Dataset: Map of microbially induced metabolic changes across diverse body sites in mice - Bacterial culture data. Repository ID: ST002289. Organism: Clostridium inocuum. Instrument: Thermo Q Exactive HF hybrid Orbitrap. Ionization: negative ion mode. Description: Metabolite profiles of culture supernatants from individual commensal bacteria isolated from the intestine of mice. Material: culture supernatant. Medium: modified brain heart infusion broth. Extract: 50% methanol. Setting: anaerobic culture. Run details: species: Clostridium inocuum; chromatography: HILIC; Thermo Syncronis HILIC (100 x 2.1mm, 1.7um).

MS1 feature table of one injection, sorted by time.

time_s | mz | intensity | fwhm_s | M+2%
259 | 461.107 | 1.8e4 | 6 | -
259 | 283.129 | 1.6e4 | 6 | -
259 | 159.869 | 1.2e4 | 24 | -
259 | 197.042 | 1.2e4 | 10 | -
260 | 89.040 | 5.7e4 | 11 | -
260 | 185.949 | 4.4e4 | 18 | -
261 | 249.807 | 3.7e4 | 10 | -
261 | 216.821 | 1.7e4 | 22 | -
261 | 245.077 | 1.5e4 | 7 | -
261 | 167.836 | 1.0e4 | 5 | -
262 | 136.862 | 1.1e4 | 3 | -
262 | 259.129 | 2.7e4 | 7 | -
262 | 336.080 | 2.4e4 | 7 | -
262 | 329.006 | 2.4e4 | 6 | -
262 | 237.039 | 1.4e4 | 6 | -
262 | 230.079 | 1.1e4 | 6 | -
263 | 300.097 | 8.0e4 | 4 | -
263 | 314.098 | 7.6e4 | 6 | -
263 | 425.239 | 6.5e4 | 6 | -
263 | 297.069 | 6.0e4 | 6 | -
263 | 89.008 | 5.3e4 | 5 | -
263 | 459.171 | 3.0e4 | 5 | -
263 | 341.095 | 2.9e4 | 6 | -
263 | 265.058 | 2.0e4 | 6 | -
263 | 200.055 | 1.4e4 | 6 | -
263 | 514.187 | 1.4e4 | 6 | -
263 | 287.040 | 1.4e4 | 6 | -
263 | 139.003 | 1.1e4 | 8 | -
263 | 299.918 | 1.0e4 | 48 | -
263 | 251.064 | 1.0e4 | 5 | -
264 | 298.128 | 5.3e4 | 5 | -
264 | 89.019 | 1.2e4 | 13 | -
264 | 373.032 | 9.7e3 | 6 | -
264 | 146.045 | 4.6e4 | 11 | -
264 | 262.038 | 3.1e4 | 5 | -
264 | 219.043 | 1.4e4 | 8 | -
264 | 228.048 | 1.1e4 | 6 | -
265 | 89.040 | 4.3e4 | 6 | -
265 | 135.060 | 3.0e4 | 4 | -
265 | 172.946 | 1.4e4 | 64 | -
265 | 422.122 | 1.1e4 | 3 | -
265 | 355.186 | 1.0e4 | 8 | -
265 | 339.903 | 9.9e3 | 5 | -
266 | 274.955 | 1.1e4 | 6 | -
266 | 316.897 | 9.7e4 | 4 | -
266 | 225.062 | 9.4e4 | 6 | -
266 | 318.894 | 5.6e4 | 4 | -
266 | 158.045 | 5.0e4 | 6 | -
266 | 260.020 | 3.5e4 | 6 | -
266 | 118.926 | 2.1e4 | 106 | -
266 | 354.870 | 1.9e4 | 5 | -
266 | 173.004 | 1.7e4 | 6 | -
266 | 346.975 | 1.6e4 | 4 | -
266 | 304.046 | 1.5e4 | 6 | -
266 | 299.030 | 1.4e4 | 6 | -
266 | 277.048 | 1.4e4 | 4 | -
266 | 245.946 | 1.4e4 | 23 | -
266 | 144.943 | 1.4e4 | 30 | -
266 | 173.925 | 1.2e4 | 66 | -
266 | 365.120 | 1.2e4 | 5 | -
266 | 192.989 | 1.2e4 | 6 | -
266 | 249.991 | 1.1e4 | 4 | -
266 | 118.992 | 1.1e4 | 4 | -
267 | 171.007 | 4.8e4 | 6 | -
267 | 234.955 | 3.7e4 | 5 | -
267 | 238.128 | 3.7e4 | 16 | -
267 | 181.036 | 3.3e4 | 6 | -
267 | 247.044 | 3.1e4 | 6 | -
267 | 291.957 | 2.8e4 | 6 | -
267 | 162.982 | 2.4e4 | 7 | -
267 | 352.873 | 2.1e4 | 6 | -
267 | 226.082 | 1.8e4 | 7 | -
267 | 359.144 | 1.3e4 | 6 | -
267 | 141.959 | 1.2e4 | 23 | -
267 | 271.005 | 1.2e4 | 5 | -
268 | 220.046 | 5.2e4 | 6 | -
268 | 190.071 | 1.7e4 | 6 | -
268 | 196.978 | 1.3e4 | 20 | -
268 | 218.991 | 1.1e4 | 6 | -
268 | 326.171 | 1.0e4 | 4 | -
268 | 238.952 | 9.8e3 | 21 | -
269 | 201.957 | 9.7e4 | 25 | -
269 | 115.020 | 3.9e4 | 22 | -
269 | 284.957 | 1.6e4 | 19 | -
269 | 323.968 | 1.0e4 | 20 | -
269 | 189.931 | 9.5e3 | 33 | -
269 | 199.108 | 2.7e4 | 9 | -
269 | 157.967 | 1.6e4 | 23 | -
269 | 135.002 | 1.6e4 | 4 | -
269 | 366.129 | 1.6e4 | 6 | -
269 | 282.154 | 1.3e4 | 15 | -
270 | 159.029 | 7.1e4 | 6 | -
270 | 144.030 | 6.4e4 | 5 | -
271 | 206.996 | 2.6e4 | 7 | -
271 | 230.081 | 2.0e4 | 6 | -
271 | 361.114 | 1.5e4 | 6 | -
271 | 312.074 | 1.3e4 | 6 | -
271 | 117.928 | 8.2e4 | 88 | -
271 | 84.990 | 6.1e4 | 25 | -
271 | 89.040 | 2.8e4 | 10 | -
